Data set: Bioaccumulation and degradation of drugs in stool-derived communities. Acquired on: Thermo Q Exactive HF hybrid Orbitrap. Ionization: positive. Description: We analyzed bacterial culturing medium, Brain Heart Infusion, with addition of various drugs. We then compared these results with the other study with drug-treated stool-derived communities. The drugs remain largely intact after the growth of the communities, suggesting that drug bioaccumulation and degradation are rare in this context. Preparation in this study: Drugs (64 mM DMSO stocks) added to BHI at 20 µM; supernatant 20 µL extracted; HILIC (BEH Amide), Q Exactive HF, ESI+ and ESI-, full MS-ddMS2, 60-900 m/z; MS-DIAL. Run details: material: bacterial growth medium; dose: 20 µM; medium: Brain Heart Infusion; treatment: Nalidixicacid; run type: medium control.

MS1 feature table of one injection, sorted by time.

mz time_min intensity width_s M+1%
488.2716 2.68 1.3e6 2 -
230.1136 2.68 1.2e6 2 -
310.1671 2.68 1.0e6 5 -
325.1490 2.68 9.0e5 3 -
195.1128 2.68 9.0e5 2 -
275.1237 2.68 8.6e5 2 -
340.1495 2.68 8.3e5 4 -
407.2652 2.68 6.8e5 2 -
370.2084 2.68 6.8e5 3 -
242.1137 2.68 6.4e5 2 -
86.0443 2.68 5.7e5 2 -
321.1853 2.68 5.5e5 2 -
687.3557 2.68 5.2e5 2 -
266.1598 2.68 5.2e5 2 -
249.1338 2.68 4.7e5 4 -
405.7163 2.68 4.5e5 3 -
635.3075 2.68 4.1e5 2 -
511.2877 2.68 4.1e5 4 -
233.1496 2.69 2.0e6 3 -
268.1268 2.69 1.9e6 2 -
546.2767 2.69 1.2e6 2 -
527.2817 2.69 1.1e6 4 -
388.1351 2.69 1.1e6 2 -
382.2447 2.69 1.0e6 3 -
133.0608 2.69 1.0e6 3 -
314.1709 2.69 8.8e5 4 -
589.3191 2.69 7.1e5 2 -
291.1551 2.69 7.1e5 4 -
499.2874 2.69 6.9e5 3 -
245.0967 2.69 5.1e5 4 -
308.1272 2.69 4.8e5 4 -
61.5365 2.69 4.1e5 2 -
411.2234 2.69 4.1e5 2 -
509.2440 2.69 3.9e5 2 -
465.2190 2.69 3.6e5 4 -
387.1877 2.69 3.6e5 2 -
423.1978 2.69 2.5e6 3 17
271.1289 2.69 1.9e6 2 -
280.2020 2.69 1.8e6 2 -
118.0613 2.69 1.4e6 2 -
276.1377 2.69 1.2e6 2 -
491.2825 2.69 6.3e5 2 -
857.4243 2.69 5.6e5 2 -
61.5356 2.69 4.7e5 2 -
425.2507 2.69 4.7e5 5 -
524.2466 2.69 4.2e5 2 -
459.1858 2.69 3.6e5 2 -
437.2030 2.70 4.5e6 3 24
497.2719 2.70 4.1e6 3 27
290.1711 2.70 3.8e6 2 15
83.0608 2.70 2.7e6 2 -
528.2302 2.70 2.5e6 2 24
374.2032 2.70 1.5e6 2 -
363.1511 2.70 9.2e5 2 -
530.2948 2.70 8.9e5 2 -
67.2894 2.70 8.8e5 2 -
565.2617 2.70 8.5e5 3 -
492.2664 2.70 7.2e5 2 -
462.2562 2.70 7.1e5 2 -
67.2905 2.70 6.3e5 3 -
199.1078 2.70 6.2e5 2 -
367.1976 2.70 5.1e5 2 -
563.3027 2.70 5.1e5 2 -
302.1712 2.70 4.8e5 3 -
273.1445 2.70 4.6e5 11 -
372.1875 2.70 4.1e5 3 -
540.3173 2.70 3.8e5 2 -
448.2402 2.70 3.7e5 2 -
541.3458 2.70 3.5e5 2 -
315.1661 2.70 4.5e6 2 12
755.3934 2.70 4.3e6 2 42
214.1186 2.70 2.5e6 2 -
362.1922 2.70 2.2e6 4 -
278.1167 2.70 1.9e6 2 -
121.0627 2.70 1.5e6 2 -
646.3408 2.70 1.2e6 2 -
328.1978 2.70 1.1e6 2 -
244.1656 2.70 1.0e6 2 -
415.2189 2.70 9.3e5 4 -
418.2295 2.70 8.6e5 3 -
419.2136 2.70 7.5e5 5 -
508.2390 2.70 7.4e5 3 -
391.2187 2.70 7.3e5 2 -
377.2029 2.70 7.2e5 5 -
206.1024 2.70 7.2e5 2 -
460.2402 2.70 7.0e5 4 -
388.2074 2.70 6.8e5 4 -
360.1875 2.70 6.8e5 2 -
892.4449 2.70 6.6e5 2 104
577.3346 2.70 6.4e5 2 -
572.3079 2.70 6.1e5 3 -
671.3510 2.70 6.0e5 2 68
148.0604 2.70 5.8e5 2 -
385.2082 2.70 5.6e5 4 -
485.2720 2.70 5.1e5 6 -
503.2826 2.70 4.8e5 3 -
376.1911 2.70 4.7e5 2 -
443.2250 2.70 4.4e5 2 -
251.1139 2.70 4.2e5 2 -
459.2449 2.70 4.1e5 3 -
382.1609 2.70 4.1e5 4 -
61.7816 2.70 3.9e5 5 -
504.2660 2.70 3.7e5 7 -
330.1664 2.70 3.7e5 6 -
276.1460 2.70 3.7e5 2 -
348.1766 2.71 4.1e6 3 13
466.2274 2.71 3.9e6 4 20
456.3181 2.71 2.6e6 4 27
84.0448 2.71 1.7e6 2 -
333.1766 2.71 1.6e6 5 -
311.1238 2.71 1.6e6 2 -
635.2839 2.71 1.4e6 3 -
373.2558 2.71 1.2e6 2 -
506.2347 2.71 1.2e6 2 -
665.3138 2.71 1.1e6 2 42
879.4563 2.71 9.6e5 2 31
513.3395 2.71 9.0e5 2 -
529.2980 2.71 8.6e5 4 -
419.2426 2.71 7.3e5 4 -
336.1792 2.71 6.8e5 2 -
143.0816 2.71 6.4e5 2 -
259.1406 2.71 5.8e5 2 -
606.2981 2.71 5.5e5 2 -
458.3088 2.71 5.3e5 11 -
474.2560 2.71 5.1e5 12 -
451.2667 2.71 4.9e5 2 -
336.1583 2.71 4.4e5 3 -
215.1391 2.71 4.2e5 3 -
286.1762 2.71 3.8e5 5 -
399.2237 2.71 3.7e5 3 -
304.1504 2.72 4.5e6 4 11
184.0717 2.72 2.6e6 2 -
381.1871 2.72 1.3e6 3 23
288.1555 2.72 1.2e6 2 -
368.2296 2.72 1.2e6 2 -
545.2357 2.72 1.1e6 3 -
337.1609 2.72 9.6e5 3 -
421.2558 2.72 8.5e5 2 -
297.1081 2.72 8.2e5 2 -
272.1243 2.72 7.4e5 2 -
296.1242 2.72 7.4e5 2 -
260.1242 2.72 6.5e5 4 -
432.2453 2.72 5.8e5 4 -
277.1589 2.72 5.4e5 2 -
278.1239 2.72 4.5e5 4 -
369.1758 2.72 3.7e5 4 -
111.0597 2.72 3.6e5 2 -
571.3087 2.72 2.7e6 2 -
244.6471 2.72 2.7e6 3 27
95.0607 2.72 1.8e6 3 -
488.2879 2.72 1.7e6 2 25
662.3258 2.72 1.6e6 3 39
134.0813 2.72 1.6e6 2 -
422.2136 2.72 1.6e6 3 -
359.1927 2.72 1.1e6 3 -
868.4046 2.72 1.1e6 2 40
458.2244 2.72 1.0e6 3 -
152.0568 2.72 8.1e5 2 -
515.2831 2.72 7.7e5 5 -
409.2193 2.72 7.6e5 2 -
413.2031 2.72 7.2e5 2 -
471.2564 2.72 6.9e5 5 -
609.2279 2.72 6.1e5 2 -
274.1516 2.72 5.9e5 6 -
438.2349 2.72 5.5e5 2 -
239.1138 2.72 5.1e5 6 -
472.2042 2.72 4.7e5 2 -
263.1505 2.72 4.4e5 2 -
461.2243 2.72 4.3e5 4 -
593.3124 2.72 4.1e5 2 -
430.2297 2.73 4.4e6 3 21
390.1871 2.73 3.4e6 3 19
301.1507 2.73 1.8e6 3 -
450.2562 2.73 1.6e6 3 -
284.1969 2.73 1.0e6 2 -
559.3275 2.73 1.0e6 4 -
282.1815 2.73 7.4e5 2 -
387.1511 2.73 5.9e5 2 -
224.1129 2.73 5.7e5 4 -
447.2087 2.73 4.2e5 3 -
352.1982 2.73 3.9e5 3 -
149.0234 2.73 3.6e5 12 -
357.1771 2.74 3.3e6 2 12
91.5521 2.74 2.2e6 3 -
528.2664 2.74 2.1e6 3 25
212.1758 2.74 1.7e6 3 -
91.5540 2.74 1.5e6 3 -
345.1764 2.74 1.3e6 2 -
516.2670 2.74 7.7e5 3 -
424.1929 2.74 4.7e5 2 -
91.8030 2.74 3.7e5 2 -
158.0813 2.74 3.3e5 3 -
110.0715 2.74 2.1e6 3 -
157.0972 2.74 1.8e6 3 -
251.1503 2.74 1.3e6 3 -
416.2867 2.74 1.3e6 5 -
129.1024 2.74 1.3e6 2 -
316.1505 2.74 1.2e6 3 -
478.2301 2.74 1.2e6 3 -
393.2500 2.74 9.3e5 3 -
275.1352 2.74 9.2e5 2 -
472.2398 2.74 8.4e5 7 -
64.7019 2.74 8.1e5 2 -
430.3026 2.74 7.2e5 7 -
474.3290 2.74 7.2e5 2 -
322.1433 2.74 6.9e5 2 -
284.1221 2.74 6.8e5 3 -
338.1358 2.74 6.6e5 5 -
223.1556 2.74 6.0e5 2 -
386.2034 2.74 5.9e5 4 -
638.4238 2.74 5.7e5 3 -
288.1666 2.74 4.6e5 4 -
64.7030 2.74 4.5e5 2 -
476.2621 2.74 4.5e5 2 -
269.1243 2.74 4.3e5 8 -
388.1955 2.74 4.1e5 2 -
393.2250 2.74 3.8e5 3 -
302.1457 2.74 3.5e5 2 -
145.5788 2.74 3.5e5 2 -
359.2653 2.75 4.2e6 6 -
310.1399 2.75 3.0e6 2 20
231.1108 2.75 2.0e6 2 -
595.3206 2.75 1.6e6 2 33
263.1141 2.75 1.5e6 2 -
659.3363 2.75 1.3e6 2 -
375.2393 2.75 1.1e6 2 -
543.2776 2.75 1.0e6 3 -
295.2495 2.75 9.7e5 2 -
179.1286 2.75 8.9e5 3 -
218.1137 2.75 8.1e5 3 -
562.2723 2.75 7.7e5 3 -
279.1452 2.75 6.5e5 2 -
674.2998 2.75 5.6e5 2 -
227.1391 2.75 5.2e5 4 -
242.1248 2.75 5.2e5 2 -
496.7624 2.75 4.3e5 2 -
432.2182 2.75 3.9e5 3 -
540.3177 2.75 3.5e5 2 -
451.2643 2.75 3.3e5 3 -
336.2283 2.76 3.3e6 2 19
360.1501 2.76 2.7e6 2 -
345.2498 2.76 2.7e6 2 -
573.3148 2.76 2.3e6 2 38
357.2497 2.76 2.0e6 4 23
422.2496 2.76 1.8e6 3 -
557.3662 2.76 1.6e6 2 26
361.2083 2.76 1.1e6 10 -
265.1296 2.76 6.2e5 2 -
326.1344 2.76 5.0e5 3 -
661.2867 2.76 4.9e5 2 -
484.2658 2.76 4.7e5 2 -
761.3822 2.76 4.4e5 2 -
334.1609 2.77 4.4e6 3 18
374.6888 2.77 3.9e6 2 8
142.0976 2.77 3.3e6 2 -
375.1880 2.77 3.2e6 5 -
687.3331 2.77 1.7e6 2 76
357.1884 2.77 1.5e6 3 -
304.1615 2.77 1.3e6 2 -
287.1172 2.77 1.3e6 2 -
446.2247 2.77 1.0e6 2 -
432.2084 2.77 8.9e5 5 -
385.2559 2.77 7.0e5 4 -
499.2593 2.77 6.8e5 2 -
647.3248 2.77 4.9e5 3 -
248.1131 2.77 4.0e5 3 -
272.1356 2.77 4.7e6 2 -
465.1654 2.77 4.4e6 2 -
149.0267 2.77 4.0e6 2 -
64.5266 2.77 3.3e6 1 -
368.2299 2.77 2.6e6 2 -
253.0934 2.77 2.5e6 2 -
383.2039 2.77 1.9e6 2 -
233.1497 2.77 1.8e6 2 -
722.3180 2.77 1.3e6 3 35
188.0352 2.77 1.2e6 2 -
653.3620 2.77 1.2e6 2 -
170.1653 2.77 9.3e5 3 -
334.1437 2.77 7.4e5 3 -
454.1930 2.77 6.7e5 2 -
75.0268 2.77 6.6e5 2 -
404.7558 2.77 5.3e5 2 -
274.1762 2.77 3.3e5 3 -
340.1980 2.78 3.8e6 3 20
376.1717 2.78 2.6e6 5 21
231.0978 2.78 2.4e6 2 -
274.0920 2.78 2.0e6 4 -
364.1617 2.78 1.9e6 3 -
487.2171 2.78 1.6e6 2 -
502.2510 2.78 1.3e6 3 -
693.2492 2.78 1.1e6 2 -
327.1663 2.78 8.3e5 6 -
408.1977 2.78 7.5e5 6 -
253.1294 2.78 6.9e5 4 -
289.1398 2.78 5.4e5 1 -
482.3091 2.78 3.3e5 3 -
230.1862 2.79 4.2e6 2 -
263.1062 2.79 2.5e6 2 -
361.1982 2.79 1.4e6 3 -
423.2602 2.79 1.2e6 2 -
333.1658 2.79 7.8e5 3 -
296.0659 2.79 7.8e5 2 -
524.2114 2.79 6.3e5 2 -
79.0217 2.79 4.4e6 2 -
184.0734 2.79 4.2e6 2 -
656.3802 2.79 2.6e6 3 43
389.2032 2.79 2.3e6 3 -
125.0002 2.79 2.3e6 2 -
328.6939 2.79 1.9e6 3 -
519.2291 2.79 1.8e6 2 -
256.9527 2.79 1.8e6 2 -
198.1237 2.79 1.7e6 2 -
259.2754 2.79 1.7e6 2 -
265.0851 2.79 1.6e6 3 -
612.3004 2.79 1.5e6 1 -
64.7777 2.79 1.5e6 2 -
433.1927 2.79 1.3e6 2 -
102.1280 2.79 1.2e6 21 -
467.2615 2.79 8.4e5 3 -
573.2884 2.79 7.4e5 3 -
363.1871 2.79 5.4e5 4 -
136.0619 2.79 5.2e5 6 -
89.0601 2.79 4.6e5 24 -
71.0740 2.79 4.1e5 2 -
545.3082 2.80 2.7e6 2 -
551.2855 2.80 2.7e6 1 -
325.0428 2.80 2.3e6 2 -
477.2199 2.80 2.3e6 2 -
252.1709 2.80 2.2e6 3 -
329.1823 2.80 2.0e6 2 -
650.3667 2.80 1.6e6 2 -
83.0608 2.80 1.3e6 2 -
227.1027 2.80 1.1e6 3 -
440.2254 2.80 1.1e6 3 -
360.2688 2.80 1.1e6 2 -
423.2354 2.80 9.2e5 4 -
442.2774 2.80 8.9e5 6 -
64.7787 2.80 8.3e5 2 -
608.2958 2.80 8.2e5 3 -
424.2195 2.80 8.0e5 3 -
303.1551 2.80 7.6e5 3 -
316.1632 2.80 7.4e5 2 -
404.2139 2.80 7.4e5 2 -
338.1829 2.80 7.1e5 2 -
213.0158 2.80 6.6e5 2 -
98.9847 2.80 5.9e5 1 -
390.7524 2.80 5.5e5 3 -
241.1296 2.80 5.4e5 5 -
476.2358 2.80 5.1e5 7 -
430.2772 2.80 4.9e5 5 -
457.2409 2.80 4.6e5 10 -
437.2510 2.80 3.2e6 5 23
109.0690 2.80 2.8e6 2 -
292.1501 2.80 1.1e6 3 -
61.0317 2.80 8.8e5 2 -
391.1822 2.80 8.5e5 4 -
61.0326 2.80 7.2e5 2 -
362.1560 2.81 3.1e6 3 -
333.1920 2.81 2.7e6 3 20
588.2986 2.81 2.7e6 3 -
319.1401 2.81 2.4e6 2 -
431.2137 2.81 2.2e6 2 -
118.0653 2.81 2.1e6 31 -
428.2866 2.81 1.6e6 3 -
192.0866 2.81 1.5e6 3 -
274.1397 2.81 1.3e6 6 -
606.2617 2.81 1.2e6 1 -
390.1979 2.81 1.2e6 1 -
259.1292 2.81 9.8e5 3 -
780.4981 2.81 8.7e5 2 -
226.1550 2.81 8.7e5 3 -
660.3195 2.81 8.2e5 2 -
579.8282 2.81 7.8e5 2 -
72.0499 2.81 7.1e5 5 -
65.0495 2.81 7.0e5 3 -
98.0240 2.81 6.7e5 2 -
297.1080 2.81 6.5e5 3 -
248.1130 2.81 5.6e5 1 -
63.2034 2.81 5.5e5 2 -
486.2323 2.81 5.2e5 2 -
415.2268 2.81 4.7e5 3 -
63.2592 2.81 3.5e5 1 -
631.3229 2.82 4.6e6 2 33
302.1348 2.82 1.7e6 3 -
436.2402 2.82 1.6e6 2 -
453.2455 2.82 1.6e6 3 -
199.0826 2.82 1.4e6 2 -
74.0242 2.82 9.7e5 1 -
387.1989 2.82 8.8e5 2 -
531.2774 2.82 8.7e5 3 -
70.0292 2.82 8.5e5 3 -
155.0427 2.82 8.4e5 1 -
65.0485 2.82 7.8e5 3 -
134.0579 2.82 7.6e5 1 -
239.1502 2.82 7.6e5 2 -
150.0761 2.82 7.5e5 2 -
245.1264 2.82 6.9e5 2 -
359.1562 2.82 6.5e5 2 -
346.1611 2.82 5.6e5 2 -
156.0768 2.82 5.6e5 4 -
